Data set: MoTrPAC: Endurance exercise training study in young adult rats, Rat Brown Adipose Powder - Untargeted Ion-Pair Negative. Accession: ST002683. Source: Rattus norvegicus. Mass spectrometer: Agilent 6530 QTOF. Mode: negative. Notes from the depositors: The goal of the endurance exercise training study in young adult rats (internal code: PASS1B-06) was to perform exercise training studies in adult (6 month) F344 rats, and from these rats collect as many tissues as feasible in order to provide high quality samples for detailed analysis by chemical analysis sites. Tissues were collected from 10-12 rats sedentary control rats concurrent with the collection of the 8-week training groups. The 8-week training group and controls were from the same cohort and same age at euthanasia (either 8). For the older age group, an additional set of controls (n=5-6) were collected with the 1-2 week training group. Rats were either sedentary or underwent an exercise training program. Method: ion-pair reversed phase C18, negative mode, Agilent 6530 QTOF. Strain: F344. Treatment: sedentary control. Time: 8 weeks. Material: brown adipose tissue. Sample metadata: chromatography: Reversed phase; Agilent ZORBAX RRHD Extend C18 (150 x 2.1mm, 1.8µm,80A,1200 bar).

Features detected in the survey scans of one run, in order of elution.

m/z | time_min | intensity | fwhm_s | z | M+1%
507.066 | 3.62 | 4.2e3 | 8 | 1 | 22
445.032 | 3.62 | 3.3e3 | 7 | - | -
383.014 | 3.62 | 3.0e3 | 9 | - | -
511.952 | 3.62 | 2.6e3 | 19 | - | -
232.976 | 3.62 | 2.3e3 | 5 | - | -
589.069 | 3.62 | 2.2e3 | 6 | - | -
525.038 | 3.62 | 2.2e3 | 9 | - | -
349.077 | 3.64 | 8.8e3 | 8 | 1 | 15
443.035 | 3.64 | 5.5e3 | 10 | - | -
249.978 | 3.64 | 3.8e3 | 21 | - | -
465.016 | 3.64 | 3.1e3 | 9 | - | -
557.138 | 3.64 | 2.3e3 | 7 | - | -
291.989 | 3.66 | 5.3e3 | 28 | - | -
117.929 | 3.66 | 4.2e3 | 12 | - | -
440.028 | 3.66 | 2.9e3 | 9 | 1 | 40
118.926 | 3.67 | 2.9e3 | 30 | - | -
134.895 | 3.67 | 2.2e3 | 9 | - | -
244.014 | 3.69 | 2.0e3 | 4 | - | -
337.063 | 3.71 | 5.6e3 | 11 | - | -
371.001 | 3.71 | 3.4e3 | 11 | - | -
168.028 | 3.71 | 2.7e3 | 14 | - | -
540.035 | 3.71 | 2.7e3 | 4 | - | -
320.098 | 3.71 | 2.2e3 | 8 | - | -
359.045 | 3.71 | 2.2e3 | 12 | - | -
349.019 | 3.72 | 8.1e3 | 10 | 1 | 18
346.011 | 3.72 | 6.3e3 | 10 | - | -
353.028 | 3.72 | 5.9e3 | 12 | - | -
515.045 | 3.72 | 4.4e3 | 9 | - | -
347.015 | 3.72 | 2.9e3 | 10 | - | -
115.921 | 3.74 | 5.3e3 | 5 | - | -
516.048 | 3.74 | 2.7e3 | 9 | - | -
478.100 | 3.74 | 2.3e3 | 8 | - | -
215.961 | 3.76 | 8.7e3 | 6 | - | -
132.924 | 3.76 | 6.5e3 | 6 | - | -
201.981 | 3.76 | 4.9e3 | 6 | - | -
227.961 | 3.76 | 3.1e3 | 6 | - | -
100.934 | 3.76 | 2.9e3 | 7 | - | -
128.036 | 3.76 | 2.4e3 | 9 | - | -
678.066 | 3.76 | 2.2e3 | 8 | - | -
366.999 | 3.77 | 5.5e3 | 15 | - | -
102.056 | 3.77 | 3.3e3 | 11 | - | -
534.019 | 3.77 | 2.4e3 | 9 | - | -
700.045 | 3.79 | 2.2e3 | 9 | - | -
522.063 | 3.81 | 3.6e3 | 10 | - | -
500.081 | 3.81 | 3.6e3 | 9 | - | -
537.027 | 3.81 | 2.9e3 | 11 | - | -
258.979 | 3.81 | 2.3e3 | 5 | - | -
214.989 | 3.81 | 2.0e3 | 12 | - | -
414.127 | 3.82 | 7.2e3 | 12 | - | -
467.037 | 3.84 | 2.4e3 | 7 | - | -
385.009 | 3.84 | 2.3e3 | 6 | - | -
261.987 | 3.84 | 2.0e3 | 7 | - | -
436.108 | 3.86 | 5.4e3 | 6 | 1 | 18
117.929 | 3.86 | 4.7e3 | 9 | - | -
535.154 | 3.86 | 2.8e3 | 6 | - | -
443.035 | 3.87 | 3.8e3 | 6 | - | -
349.077 | 3.87 | 3.1e3 | 7 | - | -
326.018 | 3.87 | 2.0e3 | 8 | - | -
425.063 | 3.89 | 2.9e3 | 8 | - | -
134.895 | 3.89 | 2.7e3 | 10 | - | -
440.027 | 3.89 | 2.2e3 | 7 | - | -
299.006 | 3.92 | 6.8e3 | 25 | - | -
216.854 | 3.94 | 5.1e3 | 34 | - | -
130.944 | 3.94 | 4.8e3 | 28 | - | -
316.979 | 3.94 | 4.8e3 | 29 | - | -
232.869 | 3.94 | 3.8e3 | 25 | - | -
1037.931 | 3.96 | 5.5e3 | 59 | - | -
456.996 | 3.96 | 3.8e3 | 24 | - | -
580.985 | 3.96 | 2.5e3 | 25 | - | -
558.968 | 3.96 | 2.1e3 | 5 | - | -
532.922 | 3.96 | 2.0e3 | 23 | - | -
463.012 | 3.97 | 3.6e3 | 25 | - | -
680.960 | 3.97 | 2.3e3 | 11 | - | -
435.966 | 3.99 | 3.2e3 | 25 | - | -
510.935 | 3.99 | 2.5e3 | 24 | - | -
494.936 | 3.99 | 2.3e3 | 24 | - | -
505.000 | 3.99 | 2.2e3 | 24 | - | -
392.965 | 4.00 | 4.9e3 | 26 | - | -
476.965 | 4.02 | 2.3e3 | 23 | - | -
482.982 | 4.02 | 2.3e3 | 23 | - | -
534.925 | 4.02 | 2.1e3 | 21 | - | -
498.983 | 4.04 | 3.8e3 | 24 | - | -
576.939 | 4.04 | 3.0e3 | 22 | - | -
267.935 | 4.05 | 3.7e3 | 28 | - | -
638.972 | 4.05 | 2.4e3 | 25 | - | -
538.998 | 4.05 | 2.3e3 | 23 | - | -
616.930 | 4.05 | 2.2e3 | 21 | - | -
368.923 | 4.07 | 2.2e3 | 23 | - | -
656.952 | 4.09 | 2.1e3 | 21 | - | -
422.997 | 4.12 | 4.1e3 | 21 | - | -
318.975 | 4.12 | 2.2e3 | 24 | - | -
449.915 | 4.12 | 2.2e3 | 28 | - | -
340.994 | 4.14 | 3.5e3 | 24 | - | -
598.956 | 4.14 | 2.5e3 | 24 | - | -
474.968 | 4.15 | 5.6e3 | 25 | - | -
558.966 | 4.15 | 2.2e3 | 9 | - | -
523.904 | 4.15 | 2.1e3 | 15 | - | -
398.982 | 4.17 | 5.6e3 | 25 | - | -
374.992 | 4.17 | 5.5e3 | 25 | - | -
416.979 | 4.17 | 3.3e3 | 24 | - | -
574.950 | 4.17 | 3.0e3 | 24 | - | -
492.946 | 4.17 | 2.8e3 | 28 | - | -
605.911 | 4.17 | 2.6e3 | 23 | - | -
531.920 | 4.17 | 2.3e3 | 23 | - | -
334.977 | 4.17 | 2.1e3 | 24 | - | -
491.964 | 4.17 | 2.1e3 | 23 | - | -
516.955 | 4.19 | 3.9e3 | 24 | - | -
480.985 | 4.19 | 3.8e3 | 26 | - | -
687.914 | 4.19 | 2.3e3 | 19 | - | -
611.924 | 4.19 | 2.2e3 | 23 | - | -
370.922 | 4.19 | 2.0e3 | 27 | - | -
347.947 | 4.20 | 4.8e3 | 25 | - | -
511.952 | 4.20 | 3.8e3 | 25 | - | -
434.951 | 4.20 | 3.6e3 | 24 | - | -
394.962 | 4.20 | 2.5e3 | 25 | - | -
305.024 | 4.20 | 2.0e3 | 24 | - | -
236.972 | 4.22 | 4.7e3 | 30 | - | -
529.924 | 4.22 | 4.1e3 | 26 | - | -
556.970 | 4.22 | 3.8e3 | 25 | 1 | 27
141.017 | 4.24 | 7.6e3 | 27 | - | -
381.009 | 4.24 | 5.8e3 | 25 | - | -
429.949 | 4.24 | 4.8e3 | 25 | - | -
447.921 | 4.24 | 4.4e3 | 26 | - | -
455.993 | 4.24 | 2.4e3 | 27 | - | -
400.980 | 4.24 | 2.4e3 | 21 | - | -
282.085 | 4.25 | 4.9e3 | 10 | - | -
517.963 | 4.25 | 2.1e3 | 19 | - | -
247.973 | 4.29 | 2.3e3 | 6 | - | -
132.031 | 4.30 | 9.4e3 | 7 | - | -
231.956 | 4.30 | 5.6e3 | 5 | - | -
287.050 | 4.32 | 7.4e3 | 5 | - | -
436.053 | 4.32 | 3.8e3 | 6 | - | -
320.987 | 4.32 | 3.1e3 | 6 | - | -
309.032 | 4.32 | 2.5e3 | 4 | - | -
317.980 | 4.34 | 4.1e3 | 7 | - | -
303.015 | 4.34 | 3.9e3 | 6 | - | -
229.998 | 4.34 | 3.6e3 | 10 | - | -
386.986 | 4.34 | 2.8e3 | 10 | - | -
200.973 | 4.34 | 2.2e3 | 7 | - | -
266.947 | 4.40 | 8.2e3 | 9 | - | -
335.049 | 4.42 | 6.9e3 | 6 | - | -
342.983 | 4.42 | 3.5e3 | 9 | - | -
282.960 | 4.42 | 3.3e3 | 7 | - | -
282.942 | 4.42 | 3.0e3 | 8 | - | -
325.010 | 4.42 | 2.3e3 | 10 | - | -
300.953 | 4.42 | 2.2e3 | 8 | - | -
373.026 | 4.44 | 2.4e3 | 7 | - | -
166.013 | 4.45 | 3.4e3 | 8 | - | -
364.967 | 4.45 | 2.4e3 | 9 | - | -
423.001 | 4.47 | 2.8e3 | 15 | - | -
365.136 | 4.50 | 2.8e3 | 10 | - | -
340.998 | 4.50 | 2.5e3 | 16 | - | -
429.950 | 4.52 | 4.4e3 | 70 | - | -
456.996 | 4.52 | 3.0e3 | 22 | - | -
353.963 | 4.52 | 2.3e3 | 16 | - | -
400.979 | 4.52 | 2.2e3 | 12 | - | -
480.984 | 4.54 | 3.5e3 | 19 | - | -
523.907 | 4.54 | 2.0e3 | 15 | - | -
374.993 | 4.55 | 4.6e3 | 66 | - | -
463.012 | 4.55 | 2.6e3 | 17 | - | -
434.954 | 4.57 | 2.6e3 | 15 | - | -
349.939 | 4.57 | 2.3e3 | 19 | - | -
416.980 | 4.57 | 2.2e3 | 14 | - | -
573.967 | 4.57 | 2.2e3 | 8 | - | -
394.965 | 4.57 | 2.1e3 | 16 | - | -
598.959 | 4.57 | 2.1e3 | 13 | - | -
534.924 | 4.57 | 2.0e3 | 29 | - | -
299.006 | 4.59 | 6.6e3 | 18 | - | -
398.982 | 4.59 | 4.5e3 | 18 | - | -
316.979 | 4.59 | 4.4e3 | 61 | - | -
474.968 | 4.59 | 4.3e3 | 16 | - | -
516.955 | 4.59 | 3.3e3 | 13 | - | -
556.970 | 4.59 | 3.2e3 | 17 | 1 | 39
498.985 | 4.59 | 2.9e3 | 13 | - | -
605.911 | 4.59 | 2.5e3 | 17 | - | -
580.985 | 4.59 | 2.3e3 | 9 | - | -
687.913 | 4.59 | 2.1e3 | 16 | - | -
334.977 | 4.59 | 2.1e3 | 33 | - | -
370.920 | 4.59 | 2.1e3 | 18 | - | -
392.965 | 4.60 | 4.5e3 | 20 | - | -
381.009 | 4.60 | 4.2e3 | 24 | - | -
511.952 | 4.60 | 3.6e3 | 14 | - | -
434.950 | 4.60 | 2.9e3 | 12 | - | -
232.870 | 4.60 | 2.5e3 | 47 | - | -
431.941 | 4.60 | 2.5e3 | 8 | - | -
476.964 | 4.60 | 2.4e3 | 27 | - | -
201.958 | 4.60 | 2.2e3 | 35 | - | -
587.937 | 4.60 | 2.1e3 | 12 | - | -
638.973 | 4.60 | 2.1e3 | 18 | - | -
574.948 | 4.62 | 2.7e3 | 16 | 1 | 58
413.982 | 4.62 | 2.2e3 | 10 | - | -
337.928 | 4.65 | 2.3e3 | 9 | - | -
480.050 | 4.65 | 2.1e3 | 11 | - | -
404.064 | 4.67 | 5.6e3 | 10 | 1 | 34
445.092 | 4.67 | 5.0e3 | 6 | - | -
527.095 | 4.67 | 3.1e3 | 7 | - | -
159.941 | 4.67 | 2.8e3 | 27 | - | -
451.114 | 4.67 | 2.6e3 | 5 | - | -
486.066 | 4.67 | 2.6e3 | 9 | - | -
580.025 | 4.67 | 2.5e3 | 11 | - | -
173.102 | 4.67 | 2.5e3 | 8 | - | -
433.135 | 4.67 | 2.4e3 | 6 | - | -
609.098 | 4.67 | 2.3e3 | 6 | - | -
585.008 | 4.67 | 2.3e3 | 6 | - | -
331.091 | 4.67 | 2.3e3 | 8 | - | -
454.997 | 4.67 | 2.2e3 | 9 | - | -
446.054 | 4.67 | 2.2e3 | 10 | - | -
503.004 | 4.67 | 2.2e3 | 6 | - | -
337.026 | 4.69 | 8.9e3 | 8 | 1 | 28
322.061 | 4.69 | 8.5e3 | 10 | 1 | 16
246.075 | 4.69 | 7.6e3 | 8 | - | -
351.133 | 4.69 | 7.3e3 | 6 | - | -
442.084 | 4.69 | 7.2e3 | 6 | 1 | 43
427.119 | 4.69 | 5.3e3 | 6 | - | -
500.004 | 4.69 | 4.8e3 | 6 | - | -
422.037 | 4.69 | 4.4e3 | 10 | 1 | 30
504.040 | 4.69 | 4.2e3 | 8 | - | -
372.993 | 4.69 | 3.8e3 | 8 | - | -
509.122 | 4.69 | 3.6e3 | 6 | - | -
173.963 | 4.69 | 3.5e3 | 8 | - | -
532.177 | 4.69 | 2.8e3 | 4 | - | -
103.921 | 4.69 | 2.7e3 | 11 | - | -
360.163 | 4.69 | 2.7e3 | 5 | - | -
342.030 | 4.69 | 2.6e3 | 8 | - | -
470.976 | 4.69 | 2.5e3 | 9 | - | -
552.976 | 4.69 | 2.4e3 | 10 | - | -
346.056 | 4.69 | 2.3e3 | 9 | - | -
436.148 | 4.69 | 2.2e3 | 5 | - | -
524.087 | 4.69 | 2.1e3 | 6 | - | -
591.125 | 4.69 | 2.0e3 | 6 | - | -
340.034 | 4.70 | 5.6e3 | 8 | - | -
498.022 | 4.70 | 3.3e3 | 9 | - | -
501.027 | 4.70 | 3.0e3 | 7 | - | -
280.014 | 4.70 | 2.7e3 | 7 | - | -
373.992 | 4.70 | 2.2e3 | 17 | - | -
379.976 | 4.70 | 2.1e3 | 9 | - | -
582.016 | 4.70 | 2.0e3 | 7 | - | -
419.029 | 4.72 | 3.0e3 | 10 | - | -
455.995 | 4.75 | 2.4e3 | 70 | - | -
199.851 | 4.77 | 2.3e3 | 27 | - | -
394.958 | 4.82 | 2.1e3 | 11 | - | -
431.941 | 4.84 | 2.1e3 | 20 | - | -
141.017 | 4.85 | 8.2e3 | 62 | - | -
463.013 | 4.85 | 2.3e3 | 24 | - | -
410.939 | 4.89 | 3.3e3 | 68 | - | -
492.944 | 4.90 | 2.3e3 | 36 | - | -
383.115 | 4.94 | 6.5e3 | 9 | 1 | 23
412.934 | 4.94 | 2.8e3 | 43 | - | -
394.962 | 4.94 | 2.2e3 | 15 | - | -
447.922 | 4.95 | 5.8e3 | 49 | - | -
576.939 | 4.95 | 2.0e3 | 41 | - | -
569.103 | 4.97 | 9.4e3 | 10 | 1 | 27
975.207 | 4.97 | 5.7e3 | 7 | 1 | 28
645.089 | 4.97 | 4.4e3 | 10 | 1 | 22
603.041 | 4.97 | 3.1e3 | 12 | - | -
997.188 | 4.97 | 3.0e3 | 7 | 1 | 47
660.054 | 4.97 | 3.0e3 | 10 | 1 | 31
585.071 | 4.97 | 2.1e3 | 9 | - | -
627.019 | 4.99 | 2.9e3 | 11 | 1 | 40
449.916 | 4.99 | 2.9e3 | 41 | - | -
657.948 | 4.99 | 2.1e3 | 16 | - | -
367.916 | 5.00 | 3.7e3 | 53 | - | -
529.925 | 5.04 | 4.8e3 | 47 | 1 | 28
347.946 | 5.05 | 4.8e3 | 50 | - | -
611.924 | 5.05 | 2.1e3 | 67 | - | -
484.906 | 5.05 | 2.1e3 | 69 | - | -
118.925 | 5.07 | 4.5e3 | 52 | - | -
434.952 | 5.07 | 3.2e3 | 42 | - | -
623.884 | 5.07 | 2.2e3 | 26 | - | -
498.984 | 5.10 | 3.3e3 | 45 | - | -
368.923 | 5.10 | 2.4e3 | 30 | - | -
598.958 | 5.10 | 2.0e3 | 37 | - | -
435.966 | 5.12 | 3.2e3 | 67 | - | -
415.980 | 5.12 | 2.5e3 | 33 | - | -
289.882 | 5.12 | 2.0e3 | 63 | - | -
517.142 | 5.14 | 3.6e3 | 7 | - | -
159.942 | 5.14 | 2.5e3 | 8 | - | -
497.983 | 5.14 | 2.2e3 | 25 | - | -
267.935 | 5.17 | 5.6e3 | 60 | - | -
525.005 | 5.17 | 3.4e3 | 9 | - | -
526.008 | 5.17 | 2.5e3 | 7 | 1 | 53
447.062 | 5.19 | 4.6e3 | 14 | 1 | 42
463.024 | 5.19 | 3.3e3 | 8 | - | -
274.105 | 5.20 | 2.1e3 | 5 | - | -
573.969 | 5.22 | 2.4e3 | 32 | - | -
394.960 | 5.22 | 2.3e3 | 34 | - | -
531.920 | 5.24 | 2.4e3 | 46 | - | -
574.944 | 5.25 | 2.0e3 | 13 | - | -
491.964 | 5.27 | 2.3e3 | 47 | - | -
544.979 | 5.29 | 8.5e3 | 8 | 1 | 24
891.113 | 5.30 | 4.6e3 | 7 | - | -
543.020 | 5.30 | 4.3e3 | 9 | 1 | 29
557.985 | 5.30 | 3.4e3 | 9 | - | -
467.035 | 5.32 | 8.7e3 | 7 | - | -
249.978 | 5.32 | 7.2e3 | 93 | 1 | 16
560.992 | 5.32 | 3.0e3 | 11 | - | -
579.971 | 5.32 | 2.5e3 | 7 | - | -
549.038 | 5.32 | 2.2e3 | 10 | - | -
913.095 | 5.32 | 2.2e3 | 6 | - | -
679.194 | 5.34 | 8.5e3 | 7 | 1 | 32
566.961 | 5.34 | 2.2e3 | 10 | - | -
779.120 | 5.35 | 2.6e3 | 5 | - | -
365.919 | 5.37 | 7.5e3 | 57 | - | -
189.957 | 5.37 | 3.6e3 | 64 | - | -
504.935 | 5.37 | 3.0e3 | 61 | - | -
416.980 | 5.37 | 2.2e3 | 45 | - | -
415.062 | 5.39 | 5.3e3 | 6 | - | -
251.974 | 5.39 | 4.8e3 | 50 | - | -
432.984 | 5.39 | 4.4e3 | 5 | - | -
667.126 | 5.39 | 2.2e3 | 4 | - | -
283.068 | 5.40 | 2.6e3 | 4 | - | -
525.902 | 5.40 | 2.1e3 | 16 | 1 | 53
250.973 | 5.44 | 3.4e3 | 5 | - | -
247.964 | 5.44 | 2.8e3 | 9 | - | -
293.046 | 5.44 | 2.2e3 | 5 | - | -
135.030 | 5.45 | 6.4e3 | 7 | - | -
241.012 | 5.45 | 5.4e3 | 5 | - | -
293.018 | 5.47 | 3.7e3 | 8 | - | -
423.929 | 5.52 | 2.1e3 | 10 | - | -
453.011 | 5.53 | 3.7e3 | 8 | - | -
412.955 | 5.53 | 3.5e3 | 6 | - | -
388.980 | 5.55 | 9.8e3 | 6 | - | -
645.052 | 5.55 | 8.5e3 | 5 | 1 | 15
431.030 | 5.55 | 6.4e3 | 6 | - | -
371.007 | 5.55 | 6.4e3 | 8 | 1 | 15
859.076 | 5.55 | 4.9e3 | 5 | - | -
621.977 | 5.55 | 4.8e3 | 5 | - | -
603.003 | 5.55 | 4.8e3 | 5 | - | -
403.981 | 5.55 | 4.5e3 | 6 | 1 | 24
467.974 | 5.55 | 4.3e3 | 7 | 1 | 35
422.932 | 5.55 | 4.3e3 | 33 | - | -
1133.123 | 5.55 | 4.0e3 | 4 | - | -
386.979 | 5.55 | 3.8e3 | 6 | - | -
561.932 | 5.55 | 3.6e3 | 6 | - | -
668.992 | 5.55 | 3.2e3 | 7 | 1 | 38
875.044 | 5.55 | 3.1e3 | 4 | - | -
543.959 | 5.55 | 2.7e3 | 5 | 1 | 53
443.891 | 5.55 | 2.6e3 | 7 | - | -
896.025 | 5.55 | 2.6e3 | 4 | 1 | 50
624.985 | 5.55 | 2.5e3 | 4 | - | -
470.985 | 5.55 | 2.4e3 | 6 | - | -
503.945 | 5.55 | 2.3e3 | 11 | - | -
667.036 | 5.55 | 2.2e3 | 5 | - | -
355.961 | 5.55 | 2.2e3 | 6 | - | -
385.972 | 5.57 | 5.7e3 | 6 | - | -
865.094 | 5.57 | 5.7e3 | 5 | - | -
1139.138 | 5.57 | 4.4e3 | 4 | - | -
747.050 | 5.57 | 4.1e3 | 4 | - | -
651.069 | 5.57 | 3.3e3 | 5 | - | -
1155.102 | 5.57 | 2.7e3 | 4 | - | -
481.960 | 5.57 | 2.5e3 | 7 | - | -
370.969 | 5.57 | 2.3e3 | 5 | - | -
605.000 | 5.57 | 2.2e3 | 5 | - | -
417.997 | 5.57 | 2.2e3 | 4 | - | -
442.073 | 5.58 | 4.8e3 | 6 | - | -
390.974 | 5.58 | 4.8e3 | 7 | - | -
214.989 | 5.58 | 4.2e3 | 6 | - | -
494.984 | 5.58 | 3.6e3 | 8 | - | -
362.292 | 5.58 | 2.6e3 | 5 | - | -
433.178 | 5.60 | 3.9e3 | 6 | - | -
258.980 | 5.60 | 3.8e3 | 5 | - | -
318.998 | 5.60 | 3.3e3 | 6 | - | -
391.167 | 5.60 | 2.6e3 | 5 | - | -
103.921 | 5.60 | 2.6e3 | 23 | - | -
485.032 | 5.62 | 2.8e3 | 6 | 1 | 38
529.925 | 5.62 | 2.3e3 | 4 | - | -
258.865 | 5.62 | 2.1e3 | 4 | - | -
263.994 | 5.63 | 2.9e3 | 47 | - | -
462.925 | 5.63 | 2.7e3 | 4 | - | -
199.851 | 5.63 | 2.3e3 | 11 | - | -
363.922 | 5.63 | 2.2e3 | 43 | - | -
474.969 | 5.63 | 2.0e3 | 8 | - | -
232.976 | 5.65 | 3.4e3 | 24 | - | -
390.979 | 5.65 | 3.3e3 | 7 | - | -
479.913 | 5.65 | 2.2e3 | 12 | - | -
481.954 | 5.67 | 6.8e3 | 11 | 1 | 36
303.953 | 5.67 | 5.5e3 | 9 | 1 | 30
363.974 | 5.67 | 4.7e3 | 11 | - | -
528.184 | 5.67 | 2.0e3 | 6 | - | -
132.924 | 5.68 | 1.0e4 | 10 | - | -
435.960 | 5.68 | 8.5e3 | 8 | - | -
347.026 | 5.68 | 6.2e3 | 6 | - | -
434.992 | 5.68 | 5.1e3 | 9 | - | -
464.034 | 5.68 | 4.7e3 | 8 | - | -
100.934 | 5.68 | 4.5e3 | 12 | - | -
498.021 | 5.68 | 4.5e3 | 7 | 1 | 41
554.985 | 5.68 | 3.8e3 | 9 | - | -
435.999 | 5.68 | 3.5e3 | 6 | - | -
479.954 | 5.68 | 3.3e3 | 8 | - | -
509.965 | 5.68 | 2.9e3 | 6 | - | -
521.963 | 5.68 | 2.6e3 | 9 | - | -
595.946 | 5.68 | 2.6e3 | 8 | - | -
593.951 | 5.68 | 2.4e3 | 8 | - | -
555.990 | 5.68 | 2.4e3 | 9 | - | -
690.025 | 5.68 | 2.2e3 | 5 | - | -
413.001 | 5.68 | 2.1e3 | 11 | - | -
475.010 | 5.70 | 8.4e3 | 8 | 1 | 25
366.015 | 5.70 | 7.8e3 | 6 | 1 | 29
349.013 | 5.70 | 7.0e3 | 7 | - | -
99.009 | 5.70 | 7.0e3 | 6 | - | -
